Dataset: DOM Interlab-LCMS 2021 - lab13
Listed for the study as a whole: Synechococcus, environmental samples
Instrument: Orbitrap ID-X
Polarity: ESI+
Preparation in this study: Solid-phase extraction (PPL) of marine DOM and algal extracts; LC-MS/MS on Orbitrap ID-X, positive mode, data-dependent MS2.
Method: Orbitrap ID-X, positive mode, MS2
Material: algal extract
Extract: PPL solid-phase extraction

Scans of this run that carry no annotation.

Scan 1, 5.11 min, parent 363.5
79.9:6 124.5:5 141.9:5 149.2:15 173.5:6 173.5:21 173.6:5 213.3:7 214.3:11 233.3:10 287.4:100 288.4:15 331.5:37 341.4:5 363.5:49 363.6:8 363.6:7

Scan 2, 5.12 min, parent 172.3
67.1:8 69.1:13 71.1:4 109.2:100 127.2:27 172.3:3

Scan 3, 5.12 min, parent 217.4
56.0:9 67.3:4 97.1:13 101.2:4 105.1:4 109.2:47 115.1:59 127.2:23 133.1:5 136.1:10 141.4:4 155.2:4 155.2:6 155.3:7 171.9:4 172.3:18 173.3:8 173.3:4 173.5:11 176.3:4 177.1:100 195.2:10 200.3:13 217.3:35 217.3:5 217.3:14

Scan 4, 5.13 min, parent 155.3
54.1:3 55.1:3 55.1:11 57.9:3 58.9:3 64.0:3 67.1:32 69.1:38 71.1:13 73.0:29 73.1:43 73.2:3 81.2:12 83.2:3 88.6:3 91.0:21 91.1:7 95.1:9 95.2:6 97.2:5 100.1:3 109.2:100 114.1:33 114.2:41 132.1:22 155.1:9 155.3:85

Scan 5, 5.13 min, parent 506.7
81.6:5 93.2:5 97.2:6 102.4:4 115.6:4 125.2:10 171.3:9 173.5:30 175.1:6 189.3:19 189.5:5 227.4:58 228.4:6 241.3:5 245.4:100 246.4:9 293.9:5 347.7:5 458.0:5 471.6:17

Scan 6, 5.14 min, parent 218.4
56.0:8 56.0:3 97.1:3 99.1:4 104.0:2 105.1:4 115.1:35 123.2:4 133.1:8 136.1:2 138.1:10 144.2:11 151.2:4 155.3:3 158.3:13 159.3:5 173.5:13 175.3:6 177.1:32 183.3:3 185.3:8 195.2:32 200.3:67 218.2:6 218.3:6 218.3:4 218.4:100 218.4:30

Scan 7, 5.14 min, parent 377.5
71.1:6 73.5:8 99.1:8 101.2:7 135.6:7 173.5:12 173.5:11 179.2:14 197.3:8 199.6:8 235.3:10 243.3:71 244.3:11 287.4:9 306.4:15 330.3:9 331.4:8 377.5:100 377.6:14

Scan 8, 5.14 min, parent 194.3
61.3:5 72.0:10 73.0:45 77.5:6 81.2:5 89.1:88 91.0:23 91.1:7 92.1:31 93.2:11 107.2:7 110.1:23 113.1:14 114.1:100 127.1:6 132.1:30 133.2:15 135.2:9 136.2:13 138.2:55 146.8:7 146.8:8 150.2:18 152.7:5 154.1:6 155.1:8 173.5:10 178.3:36

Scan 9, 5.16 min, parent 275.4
84.1:33 86.2:100 130.2:9 146.3:82 184.3:6 198.3:6 212.3:8 258.4:15 275.4:15

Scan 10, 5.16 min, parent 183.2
57.0:16 60.0:6 73.0:10 81.2:5 91.0:8 93.2:4 95.2:4 97.2:5 98.1:5 99.1:8 101.1:5 114.1:100 119.1:21 123.2:11 123.2:5 124.2:23 125.2:4 132.1:19 142.1:13 142.1:6 155.1:4 160.1:6 165.3:14 166.3:7 173.5:11 183.3:8 183.3:41 183.4:7

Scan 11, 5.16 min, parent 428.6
83.2:5 111.2:4 157.2:13 175.3:17 213.3:54 214.3:5 231.4:100 232.4:9 249.4:6

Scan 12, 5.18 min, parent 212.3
57.1:7 67.1:6 81.2:6 83.9:4 91.0:4 93.1:6 94.2:38 95.2:75 96.2:17 119.2:47 120.2:100 121.2:10 121.2:52 132.1:20 132.1:17 137.2:5 146.8:5 146.9:5 150.1:19 150.1:6 155.1:9 156.3:4 173.1:4 173.1:7 173.2:10 173.5:5 196.3:4 197.3:68

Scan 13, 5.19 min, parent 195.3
64.0:5 72.0:12 73.0:17 89.1:73 91.0:16 92.1:44 95.1:10 110.1:19 113.1:11 114.1:42 132.1:10 133.2:19 135.2:6 136.2:14 138.2:51 149.3:5 151.1:5 154.1:7 167.3:6 173.5:27 173.5:9 177.3:8 178.3:7 195.3:100 195.3:5 195.3:33 195.3:5 195.3:22

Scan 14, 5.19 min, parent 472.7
69.1:8 87.1:26 89.1:41 99.1:17 111.2:14 125.2:6 133.2:29 146.8:4 151.2:6 155.2:11 173.5:6 175.3:6 212.3:33 243.4:7 261.4:7 275.4:6 292.9:3 305.5:9 310.5:7 455.7:100 456.7:22 472.7:4 472.8:21

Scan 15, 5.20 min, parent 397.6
69.1:4 72.9:4 73.0:4 83.2:5 97.2:29 105.1:4 107.2:10 107.5:4 123.1:4 125.2:43 126.2:5 143.2:29 149.2:4 168.3:4 169.1:4 173.5:13 217.4:100 218.4:11 225.3:4 290.3:8 308.4:6 313.4:6 342.4:5 351.5:4 363.8:4 397.5:5 397.6:4

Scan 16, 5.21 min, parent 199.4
55.1:3 56.0:26 72.1:4 73.0:5 74.2:24 83.2:2 91.0:5 93.2:2 97.1:18 100.2:7 108.1:5 111.2:6 115.1:57 118.1:2 129.1:3 129.2:7 135.2:2 136.1:22 138.1:3 139.2:3 154.1:3 158.3:3 159.1:17 173.5:4 178.3:2 181.3:2 181.3:2 199.4:100

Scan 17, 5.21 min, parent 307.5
216.3:5 229.4:11 275.4:100 276.4:7 289.4:7 307.5:44

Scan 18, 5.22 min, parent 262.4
69.1:34 70.1:19 86.2:37 87.2:15 138.2:26 149.2:12 150.2:12 151.2:15 178.0:4 179.1:4 180.3:52 203.3:17 204.3:34 217.3:16 218.3:14 219.3:100 219.4:12 221.3:17 222.3:53 236.4:47 246.4:11

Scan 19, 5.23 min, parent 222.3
55.0:2 58.1:21 59.1:3 89.0:2 91.1:11 106.2:4 108.2:11 112.1:13 113.1:3 117.0:2 118.2:6 119.2:22 130.1:3 135.2:15 140.1:8 141.1:3 158.1:4 162.3:3 163.2:14 173.5:8 176.3:6 178.3:19 181.3:4 190.3:3 204.3:37 222.3:44 222.4:100 222.4:9

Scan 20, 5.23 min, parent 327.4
70.5:6 77.1:8 95.1:8 95.1:9 95.2:6 97.3:6 99.1:40 99.2:6 102.9:5 105.9:6 137.5:6 146.8:7 146.9:6 153.2:16 159.8:6 161.3:6 161.9:6 173.5:6 173.5:10 175.2:8 233.3:22 251.3:9 283.5:9 327.4:100 327.5:36 327.6:21 327.6:12 327.6:11

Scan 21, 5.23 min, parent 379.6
71.2:6 105.1:4 173.5:6 204.3:5 232.3:72 233.3:9 250.3:100 251.3:16 379.6:3

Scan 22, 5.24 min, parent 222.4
58.1:30 74.1:3 91.1:16 106.2:3 108.2:10 112.1:19 113.1:7 118.2:7 119.2:27 130.1:2 135.2:18 136.2:3 140.1:3 140.1:8 141.1:7 158.1:3 159.1:3 163.2:12 163.2:4 173.5:4 176.3:4 178.3:25 190.3:6 204.3:4 204.3:33 222.3:62 222.4:100 222.4:7

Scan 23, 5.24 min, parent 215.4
73.1:20 86.1:39 95.2:5 98.2:6 100.2:4 101.2:23 101.2:10 114.2:5 115.2:100 128.2:5 137.2:5 166.3:4 173.5:16 183.3:12 215.3:4 215.4:80

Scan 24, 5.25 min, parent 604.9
166.2:3 171.3:9 173.5:6 173.5:11 179.5:3 189.3:10 227.4:39 245.4:100 246.4:11 263.4:3 277.8:3 407.6:11

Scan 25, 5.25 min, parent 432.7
87.1:5 89.1:100 133.2:77 134.2:3 177.3:23 221.4:5 327.5:4 371.6:4 415.7:72 416.7:12 432.7:9

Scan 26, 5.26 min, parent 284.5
59.1:71 89.1:5 103.2:100 147.2:12 173.5:4 267.4:20 284.4:4 284.4:4 284.5:9 284.5:11 284.5:4 284.6:16

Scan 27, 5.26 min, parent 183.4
55.1:6 57.0:4 60.0:3 73.0:3 74.2:4 81.2:3 83.2:3 91.0:3 93.2:3 95.2:5 97.2:6 99.1:5 101.1:2 101.2:43 114.1:31 119.1:8 123.2:7 125.2:8 132.1:5 137.2:5 142.1:5 142.1:4 155.1:2 160.1:2 165.3:6 183.3:4 183.3:3 183.4:100

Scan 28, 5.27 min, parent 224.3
57.0:4 58.1:13 60.1:8 73.0:7 79.1:16 91.0:3 91.1:10 93.2:58 95.1:6 114.1:63 119.2:5 121.2:22 132.1:34 133.1:2 142.1:23 155.1:11 156.1:7 160.1:35 165.2:37 178.1:3 183.2:11 192.3:2 201.2:3 206.4:5 224.4:100 224.4:6

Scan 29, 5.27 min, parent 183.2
55.1:6 57.0:8 60.0:4 73.0:6 74.2:5 91.0:5 93.2:3 95.2:6 97.2:10 98.1:3 99.1:5 101.1:5 101.2:41 114.1:49 119.1:14 123.2:10 125.2:13 132.1:11 137.2:9 142.1:9 142.1:6 160.1:3 165.3:11 173.5:3 183.3:4 183.3:8 183.3:3 183.4:100

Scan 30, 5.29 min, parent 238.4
109.2:5 110.2:3 122.2:6 126.2:4 136.2:17 140.3:4 178.3:5 179.2:3 192.3:22 193.3:4 197.3:3 206.3:6 220.4:100 238.4:92 238.4:4 238.4:7

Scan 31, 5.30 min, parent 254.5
57.1:1 70.1:2 71.2:3 72.2:3 85.2:13 87.1:2 91.1:1 99.2:3 105.1:1 112.2:1 123.2:1 134.9:1 156.2:1 170.3:17 173.5:4 191.1:1 198.3:12 254.4:6 254.4:3 254.5:100

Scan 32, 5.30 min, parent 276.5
102.0:5 102.1:6 102.2:24 114.1:9 147.3:8 149.2:14 166.3:8 173.5:18 182.3:11 184.3:42 191.3:18 194.1:14 208.3:10 223.4:13 226.4:32 258.4:12 258.4:14 276.4:64 276.5:40 276.5:100

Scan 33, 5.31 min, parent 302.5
93.0:2 124.2:4 125.2:9 150.2:13 161.3:6 173.5:9 204.3:4 216.3:4 218.3:5 221.3:4 238.1:3 242.4:4 246.4:30 249.4:4 256.2:2 267.4:23 284.4:15 285.4:12 302.5:100

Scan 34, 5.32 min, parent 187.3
67.1:9 79.1:28 81.2:40 88.1:6 95.2:76 105.2:18 123.2:100 141.2:16 151.2:20 169.3:7 173.5:4 187.3:10 187.3:3

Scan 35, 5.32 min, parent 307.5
173.5:4 216.3:4 229.4:15 275.4:15 289.4:100 290.4:6 307.5:59 307.5:5

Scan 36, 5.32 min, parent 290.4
82.1:7 105.1:21 119.2:4 150.2:6 168.3:100 169.3:3 232.3:3 272.4:4 290.4:80

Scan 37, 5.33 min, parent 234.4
58.0:1 60.1:9 96.1:1 102.2:10 108.1:7 108.9:1 121.2:5 142.3:5 152.1:2 158.3:2 170.1:3 173.5:5 176.2:2 177.3:2 185.8:1 188.3:6 198.3:2 204.2:1 216.4:4 220.0:1 234.3:3 234.4:100 234.4:14 234.4:12 234.5:2

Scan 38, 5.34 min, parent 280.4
65.1:4 85.1:14 133.0:4 133.2:11 135.2:5 150.2:7 150.3:70 164.3:7 173.5:14 179.3:10 202.2:7 216.1:5 219.3:12 220.3:26 220.4:6 221.3:9 230.8:4 239.4:11 239.7:3 244.4:8 262.4:11 262.4:8 280.4:98 280.4:100 280.5:19 280.5:5

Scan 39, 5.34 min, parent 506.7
97.2:5 125.2:9 171.3:6 189.3:26 227.4:76 228.4:13 245.4:100 246.4:19 471.6:16 472.6:6

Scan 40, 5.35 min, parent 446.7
87.1:19 89.1:64 103.1:100 131.2:12 133.2:52 147.2:15 163.3:5 173.5:9 173.5:4 175.3:9 177.3:17 191.3:6 207.3:6 235.4:7 383.6:8 411.6:4 429.6:4 429.7:71 430.7:13 446.7:9

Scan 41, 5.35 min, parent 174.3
55.1:18 83.2:8 97.2:11 100.2:100 125.2:7 174.3:15

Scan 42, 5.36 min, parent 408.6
127.2:3 167.3:16 305.4:68 306.4:9 321.4:12 364.6:100 365.6:20 408.6:33

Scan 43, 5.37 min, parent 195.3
58.1:8 72.0:5 73.0:22 76.2:12 89.1:38 91.0:12 93.2:6 110.1:9 110.2:4 113.1:5 114.1:64 132.1:8 133.2:8 134.2:3 135.2:8 135.2:5 136.2:6 138.2:24 151.2:4 173.5:6 177.3:100 195.3:40 195.3:14 195.3:7 195.4:6

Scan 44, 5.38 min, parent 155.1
53.2:5 55.1:12 67.1:12 73.0:44 73.1:51 83.2:8 86.4:7 91.0:36 95.1:8 114.1:55 114.2:76 122.8:8 132.1:7 149.0:6 155.3:100

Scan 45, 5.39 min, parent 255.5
77.1:3 81.2:5 95.2:7 109.2:6 110.1:3 165.3:55 166.3:8 173.5:18 175.3:7 176.0:3 177.3:6 179.3:14 199.3:9 209.3:10 211.4:7 215.3:9 219.4:25 237.4:80 255.4:10 255.4:26 255.5:100

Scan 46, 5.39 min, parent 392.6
68.0:4 69.2:4 71.2:14 81.7:4 86.1:5 91.3:4 116.2:12 120.1:4 149.2:100 150.2:46 151.4:4 167.2:12 168.2:7 173.5:8 173.5:13 179.6:4 222.6:4 320.5:8 338.5:13 348.4:5 383.3:5 392.5:6 392.6:59 392.6:6

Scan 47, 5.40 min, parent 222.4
58.1:11 91.1:5 93.1:4 106.2:4 107.2:3 112.1:4 113.1:3 118.2:2 119.2:10 130.1:2 135.2:7 140.1:2 158.1:3 158.1:2 159.1:2 162.3:16 163.2:5 172.3:2 173.5:2 176.3:2 178.3:8 190.3:38 204.3:5 222.3:22 222.4:100 222.4:6

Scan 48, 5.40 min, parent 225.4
58.1:4 85.0:10 93.2:10 94.2:9 95.1:4 99.1:4 100.1:3 100.2:5 114.1:12 115.1:4 117.1:10 118.1:27 122.2:5 122.2:8 141.1:5 144.1:5 144.1:6 151.3:100 162.1:16 162.2:4 166.2:9 207.4:4 207.4:88 225.4:31 225.4:4 225.4:14 225.4:57

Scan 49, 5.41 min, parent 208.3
57.0:4 85.0:100 103.1:20 121.1:8 126.1:14 144.1:21 162.2:3 167.2:6 167.3:8 173.5:3 190.3:4 208.3:31 208.4:9

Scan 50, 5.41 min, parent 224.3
79.1:4 85.0:8 93.2:9 94.2:11 95.1:6 100.1:3 100.2:9 114.1:11 115.1:4 117.1:8 118.1:30 121.2:5 122.2:8 122.2:4 124.2:4 142.1:5 143.1:3 144.1:4 151.3:100 162.1:12 162.2:3 165.2:6 166.2:10 173.5:7 184.3:5 184.4:8 207.4:82

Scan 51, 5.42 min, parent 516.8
87.1:21 89.1:51 99.1:15 111.2:13 125.2:5 131.2:5 133.2:44 155.2:13 173.5:15 177.3:7 212.3:4 261.4:7 287.4:6 305.5:7 327.6:18 328.6:4 355.6:24 421.9:4 442.7:5 455.7:4 487.6:5 493.6:4 499.8:100 500.8:38 516.7:5
